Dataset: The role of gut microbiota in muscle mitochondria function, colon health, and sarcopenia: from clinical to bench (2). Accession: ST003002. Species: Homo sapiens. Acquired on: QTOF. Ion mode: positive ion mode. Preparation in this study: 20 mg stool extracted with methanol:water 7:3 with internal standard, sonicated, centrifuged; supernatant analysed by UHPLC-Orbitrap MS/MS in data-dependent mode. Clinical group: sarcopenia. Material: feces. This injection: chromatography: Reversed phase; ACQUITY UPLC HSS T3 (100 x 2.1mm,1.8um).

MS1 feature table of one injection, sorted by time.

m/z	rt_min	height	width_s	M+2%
163.112	3.74	3.1e2	6	-
337.174	3.75	8.7e2	4	-
225.148	3.75	7.7e2	32	-
374.253	3.75	4.2e2	7	-
262.981	3.76	5.1e2	12	-
213.112	3.76	2.7e2	5	-
99.044	3.78	8.1e2	46	-
333.131	3.78	2.9e2	2	-
251.175	3.78	9.6e2	3	-
692.404	3.78	5.8e2	2	-
127.075	3.79	5.4e2	56	-
151.112	3.80	5.4e2	24	-
109.101	3.81	7.3e2	14	-
251.106	3.81	5.3e2	4	-
288.180	3.81	3.4e2	4	-
338.967	3.82	3.8e2	13	-
130.159	3.82	3.4e2	3	-
657.364	3.83	1.2e3	2	-
71.050	3.83	3.7e2	32	-
346.222	3.83	7.0e2	4	-
378.238	3.83	3.4e2	3	-
107.967	3.83	2.6e2	6	-
300.217	3.84	4.8e2	2	-
367.237	3.85	4.4e2	8	-
83.050	3.85	2.7e2	5	-
172.134	3.86	6.8e2	14	-
104.993	3.86	5.2e2	22	-
159.992	3.86	3.6e2	16	-
416.262	3.86	3.4e2	2	-
235.132	3.87	3.5e2	6	-
77.039	3.87	3.1e2	7	-
269.142	3.88	1.4e3	3	-
736.430	3.88	5.6e2	2	-
81.033	3.88	4.4e2	43	-
369.253	3.88	1.6e3	9	-
241.144	3.88	1.2e3	14	-
291.124	3.88	1.2e3	3	-
134.060	3.88	1.0e3	3	-
273.063	3.89	7.8e2	3	-
378.229	3.89	6.8e2	4	-
623.305	3.89	2.8e2	4	-
424.226	3.90	9.2e2	4	-
294.170	3.91	5.3e2	2	-
199.094	3.91	3.9e2	8	-
163.112	3.91	3.4e2	16	-
207.138	3.91	3.1e2	3	-
223.132	3.92	1.3e3	44	-
701.390	3.92	8.3e2	3	-
183.138	3.92	6.5e2	31	-
199.133	3.92	5.6e2	34	-
359.713	3.92	5.0e2	2	-
344.218	3.92	4.5e2	3	-
111.044	3.92	3.8e2	31	-
324.122	3.92	7.1e2	9	-
137.097	3.92	4.2e2	18	-
359.157	3.92	3.6e2	5	-
111.080	3.92	3.3e2	8	-
119.085	3.92	3.1e2	10	-
239.126	3.93	1.6e3	29	-
333.132	3.93	1.4e3	4	-
237.110	3.93	1.3e3	11	-
183.101	3.93	1.2e3	27	-
295.152	3.93	1.1e3	31	-
221.116	3.93	1.0e3	33	-
337.164	3.93	7.1e2	17	-
353.156	3.93	5.2e2	4	-
194.115	3.93	5.1e2	13	-
371.081	3.93	4.9e2	2	-
137.060	3.93	3.9e2	15	-
325.125	3.93	3.5e2	4	-
281.136	3.94	1.1e3	36	-
279.120	3.94	1.0e3	33	-
155.107	3.94	8.7e2	21	-
211.034	3.94	8.5e2	4	-
293.136	3.94	8.3e2	30	-
263.126	3.94	6.2e2	27	-
292.192	3.94	6.0e2	5	-
339.178	3.94	5.9e2	19	-
299.146	3.94	5.7e2	7	-
297.131	3.94	5.7e2	13	-
107.086	3.94	5.0e2	32	-
85.065	3.94	4.8e2	37	-
79.055	3.94	4.7e2	40	-
255.121	3.94	4.7e2	5	-
253.105	3.94	4.1e2	37	-
287.021	3.94	4.1e2	3	-
326.159	3.94	3.8e2	5	-
285.130	3.94	3.3e2	3	-
283.115	3.94	3.2e2	4	-
261.991	3.94	3.2e2	3	-
339.140	3.94	2.9e2	3	-
197.117	3.95	1.1e3	27	-
265.038	3.95	9.2e2	4	-
311.146	3.95	8.6e2	4	-
297.168	3.95	8.1e2	12	-
223.094	3.95	8.0e2	10	-
331.115	3.95	7.9e2	4	-
246.044	3.95	7.3e2	4	-
95.086	3.95	6.6e2	32	-
265.142	3.95	5.5e2	52	-
267.158	3.95	4.2e2	30	-
67.054	3.95	4.0e2	20	-
335.147	3.95	3.7e2	17	-
271.153	3.95	3.7e2	17	-
780.455	3.95	3.6e2	2	-
363.177	3.95	3.4e2	5	-
372.274	3.95	3.3e2	7	-
125.096	3.96	7.4e2	10	-
370.257	3.96	5.9e2	10	-
381.190	3.96	3.5e2	3	-
219.138	3.96	2.9e2	3	-
181.123	3.97	1.4e3	40	-
81.070	3.97	8.1e2	42	-
380.243	3.97	7.9e2	5	-
113.097	3.97	4.6e2	8	-
159.992	3.97	3.1e2	5	-
259.201	3.97	9.5e2	8	-
505.293	3.98	1.3e3	4	-
113.060	3.98	7.1e2	35	-
205.122	3.98	5.4e2	43	-
304.174	3.98	2.4e2	2	-
740.462	3.99	1.7e3	2	-
281.175	3.99	6.6e2	37	-
745.416	3.99	5.6e2	2	-
358.221	3.99	4.5e2	14	-
418.279	3.99	2.6e2	4	-
202.050	4.00	1.1e3	4	-
319.162	4.00	5.2e2	6	-
97.065	4.00	4.4e2	49	-
102.969	4.00	4.3e2	6	-
237.059	4.00	4.0e2	2	-
384.203	4.00	3.5e2	2	-
139.075	4.00	3.4e2	10	-
278.036	4.01	4.2e2	2	-
329.145	4.01	4.0e2	3	-
529.293	4.01	3.8e2	2	-
258.170	4.01	3.0e2	4	-
369.131	4.02	4.7e2	3	-
175.028	4.02	3.9e2	4	-
121.101	4.02	3.3e2	10	-
172.978	4.02	2.9e2	6	-
300.123	4.02	1.5e3	3	-
322.105	4.02	9.1e2	4	-
288.181	4.02	8.9e2	3	-
310.163	4.02	7.8e2	3	-
270.171	4.02	7.3e2	3	-
303.170	4.02	5.1e2	17	-
192.102	4.02	4.6e2	4	-
141.040	4.02	2.4e2	7	-
273.167	4.03	8.8e2	6	-
394.215	4.03	7.8e2	3	-
195.063	4.04	8.2e2	3	-
347.106	4.04	7.7e2	2	-
255.159	4.04	7.0e2	28	-
123.081	4.04	4.8e2	47	-
593.296	4.04	4.5e2	7	-
325.124	4.04	4.4e2	3	-
307.114	4.04	3.7e2	2	-
378.154	4.05	1.3e3	3	-
343.116	4.06	6.9e2	2	-
399.083	4.06	4.2e2	2	-
784.487	4.07	9.5e2	2	-
291.113	4.07	9.1e2	3	-
208.060	4.07	4.9e2	3	-
789.443	4.07	4.3e2	2	-
376.137	4.07	3.1e2	4	-
222.076	4.07	1.4e3	4	-
176.070	4.07	9.5e2	4	-
206.081	4.07	8.7e2	3	-
349.117	4.07	7.8e2	3	-
333.126	4.07	6.0e2	3	-
403.740	4.07	5.2e2	2	-
263.121	4.07	5.0e2	3	-
77.039	4.07	4.6e2	16	-
285.055	4.07	4.4e2	2	-
244.028	4.08	8.9e2	4	-
275.118	4.08	6.1e2	3	-
118.066	4.08	3.7e2	2	-
158.061	4.08	3.5e2	3	-
198.022	4.08	2.8e2	2	-
278.211	4.09	1.0e3	3	-
375.130	4.10	1.2e3	5	-
695.324	4.10	6.8e2	3	-
136.076	4.11	7.2e2	5	-
107.049	4.11	2.5e2	5	-
328.191	4.12	8.9e2	3	-
109.101	4.12	8.0e2	4	-
246.065	4.12	4.2e2	2	-
323.184	4.12	5.3e2	51	-
475.290	4.12	4.8e2	4	-
139.075	4.12	3.9e2	7	-
310.183	4.13	6.1e2	2	-
828.513	4.13	5.6e2	2	-
305.149	4.13	4.0e2	4	-
423.275	4.14	5.4e2	2	-
309.131	4.14	5.2e2	32	-
425.753	4.14	3.7e2	2	-
227.127	4.15	5.1e2	33	-
606.368	4.16	4.6e2	4	-
263.126	4.16	4.3e2	28	-
323.147	4.16	2.6e2	7	-
398.149	4.17	7.0e2	2	-
608.847	4.17	4.2e2	4	-
67.054	4.17	3.7e2	2	-
360.237	4.17	3.7e2	4	-
505.293	4.17	1.2e3	3	-
409.159	4.17	5.7e2	2	-
197.153	4.17	4.4e2	11	-
313.162	4.17	3.4e2	5	-
237.148	4.18	7.2e2	37	-
85.065	4.18	3.5e2	11	-
121.102	4.18	3.5e2	4	-
247.144	4.19	4.4e2	2	-
175.028	4.19	4.0e2	15	-
214.987	4.19	3.3e2	5	-
299.146	4.19	3.1e2	5	-
276.180	4.19	2.9e2	3	-
365.194	4.20	3.7e2	13	-
334.127	4.20	3.4e2	2	-
107.967	4.20	2.9e2	6	-
335.147	4.20	2.7e2	4	-
256.964	4.21	1.4e3	28	-
395.197	4.21	7.0e2	14	-
630.859	4.21	5.4e2	3	-
321.131	4.21	3.6e2	2	-
163.112	4.21	3.4e2	3	-
239.089	4.21	3.0e2	5	-
628.382	4.22	5.8e2	4	-
71.953	4.22	2.7e2	4	-
381.201	4.22	1.5e3	3	-
102.969	4.22	3.9e2	25	-
332.206	4.22	3.7e2	14	-
338.967	4.22	3.2e2	9	-
253.143	4.23	1.0e3	28	-
279.158	4.23	6.9e2	31	-
219.138	4.23	3.3e2	9	-
180.978	4.24	1.5e3	29	-
367.185	4.24	3.9e2	2	-
155.107	4.24	3.2e2	9	-
293.185	4.25	5.1e2	4	-
229.143	4.25	4.0e2	7	-
267.158	4.25	3.7e2	11	-
650.395	4.26	7.7e2	4	-
385.212	4.26	6.3e2	3	-
652.873	4.26	6.1e2	4	-
332.112	4.26	5.3e2	2	-
262.981	4.26	4.0e2	14	-
266.107	4.27	7.7e2	4	-
484.279	4.27	5.6e2	2	-
467.302	4.27	5.5e2	2	-
353.168	4.27	5.5e2	2	-
469.779	4.27	4.1e2	2	-
309.167	4.27	2.8e2	8	-
334.165	4.27	5.4e2	2	-
198.113	4.27	3.9e2	5	-
312.144	4.28	8.7e2	3	-
265.024	4.28	5.1e2	2	-
367.205	4.28	4.2e2	5	-
394.258	4.29	4.8e2	5	-
319.158	4.29	4.2e2	16	-
213.149	4.29	4.0e2	18	-
672.407	4.30	9.1e2	3	-
416.300	4.31	9.8e2	4	-
309.130	4.31	3.1e2	3	-
674.885	4.32	9.2e2	4	-
457.233	4.32	6.6e2	2	-
489.314	4.32	5.2e2	2	-
696.899	4.34	1.2e3	3	-
101.096	4.34	7.6e2	8	-
57.071	4.34	5.2e2	9	-
262.104	4.34	3.6e2	6	-
694.422	4.35	9.3e2	4	-
264.075	4.35	6.1e2	7	-
245.123	4.35	3.9e2	5	-
201.088	4.36	7.5e2	6	-
305.149	4.36	7.3e2	4	-
83.086	4.36	6.9e2	8	-
55.054	4.36	5.0e2	12	-
343.103	4.37	4.9e2	6	-
283.083	4.37	3.5e2	4	-
718.912	4.37	8.1e2	4	-
716.434	4.38	9.5e2	4	-
182.081	4.39	9.7e2	3	-
164.070	4.39	7.7e2	3	-
319.163	4.39	6.1e2	7	-
330.226	4.39	4.5e2	2	-
592.319	4.40	2.9e2	5	-
277.141	4.41	4.4e2	46	-
379.173	4.41	2.6e2	2	-
740.924	4.42	7.3e2	3	-
127.076	4.42	3.2e2	6	-
372.238	4.42	2.9e2	2	-
738.447	4.42	9.6e2	4	-
302.985	4.42	4.3e2	3	-
367.208	4.42	3.9e2	3	-
309.167	4.42	3.8e2	7	-
453.248	4.42	3.7e2	4	-
307.152	4.43	3.7e2	9	-
533.340	4.43	3.7e2	2	-
113.060	4.43	3.6e2	7	-
267.158	4.43	2.8e2	4	-
760.460	4.45	8.0e2	4	-
762.937	4.45	7.2e2	4	-
135.098	4.47	6.2e2	3	-
555.353	4.47	4.5e2	2	-
146.092	4.47	2.8e2	2	-
275.109	4.48	1.5e3	3	-
784.950	4.48	6.0e2	3	-
134.091	4.48	5.0e2	3	-
258.129	4.48	4.6e2	3	-
147.098	4.48	3.6e2	2	-
176.103	4.49	1.3e3	4	-
163.093	4.49	9.8e2	3	-
472.293	4.49	7.3e2	2	-
495.281	4.49	7.1e2	2	-
782.472	4.49	7.0e2	3	-
133.085	4.49	3.7e2	2	-
310.202	4.50	8.8e2	6	-
304.120	4.50	7.8e2	4	-
162.087	4.50	6.2e2	4	-
342.206	4.50	4.4e2	2	-
175.028	4.50	3.0e2	8	-
306.264	4.51	7.7e2	3	-
226.107	4.51	3.8e2	3	-
333.181	4.51	1.4e3	4	-
210.113	4.51	1.1e3	8	-
282.139	4.51	5.7e2	4	-
265.142	4.51	4.4e2	12	-
806.962	4.51	4.2e2	7	-
262.981	4.51	3.7e2	9	-
373.174	4.52	9.6e2	8	-
804.485	4.52	5.5e2	3	-
365.193	4.52	3.8e2	18	-
271.060	4.53	5.8e2	6	-
130.159	4.53	3.7e2	30	-
199.133	4.53	3.4e2	11	-
123.081	4.53	3.3e2	6	-
267.119	4.53	3.1e2	7	-
355.166	4.54	4.0e2	8	-
95.086	4.54	3.7e2	9	-
95.049	4.54	3.4e2	12	-
282.149	4.55	7.3e2	2	-
852.506	4.55	6.3e2	3	-
197.117	4.55	4.5e2	11	-
267.158	4.55	4.5e2	10	-
332.206	4.55	3.9e2	18	-
826.499	4.55	3.8e2	3	-
113.060	4.55	3.7e2	10	-
381.188	4.55	3.6e2	9	-
197.153	4.55	3.4e2	10	-
394.204	4.56	7.3e2	4	-
235.132	4.56	5.8e2	47	-
104.993	4.56	5.4e2	34	-
338.967	4.56	3.6e2	8	-
828.976	4.56	3.5e2	2	-
219.138	4.56	3.3e2	6	-
367.209	4.56	6.6e2	9	-
291.196	4.56	2.9e2	4	-
311.147	4.56	2.7e2	5	-
715.292	4.56	2.7e2	2	-
283.153	4.56	2.7e2	3	-
351.191	4.57	1.2e3	5	-
407.180	4.57	8.2e2	2	-
378.263	4.57	5.9e2	3	-
309.167	4.57	3.9e2	10	-
325.200	4.57	3.9e2	8	-
107.967	4.57	3.3e2	6	-
309.205	4.58	7.3e2	13	-
213.149	4.58	4.4e2	12	-
276.163	4.58	4.1e2	2	-
127.075	4.58	3.5e2	10	-
251.163	4.58	3.4e2	2	-
639.301	4.59	1.0e3	8	-
193.122	4.59	3.9e2	10	-
448.222	4.59	3.6e2	4	-
237.109	4.59	3.0e2	9	-
355.126	4.60	1.3e3	3	-
333.144	4.60	1.1e3	3	-
371.157	4.60	1.0e3	4	-
332.995	4.60	4.7e2	4	-
317.149	4.60	4.4e2	10	-
237.185	4.60	4.2e2	2	-
216.033	4.61	1.6e3	3	-
224.092	4.61	1.4e3	4	-
235.027	4.61	1.2e3	3	-
175.007	4.61	1.2e3	3	-
349.176	4.61	9.7e2	5	-
333.041	4.61	7.7e2	2	-
416.300	4.61	7.2e2	4	-
673.283	4.61	7.1e2	2	-
337.132	4.61	5.1e2	2	-
265.104	4.61	4.0e2	5	-
233.048	4.61	3.9e2	2	-
637.321	4.61	1.4e3	2	-
357.117	4.61	1.3e3	2	-
343.162	4.61	1.0e3	3	-
166.087	4.61	9.1e2	3	-
194.081	4.61	8.3e2	2	-
257.009	4.61	8.1e2	4	-
180.102	4.61	6.2e2	3	-
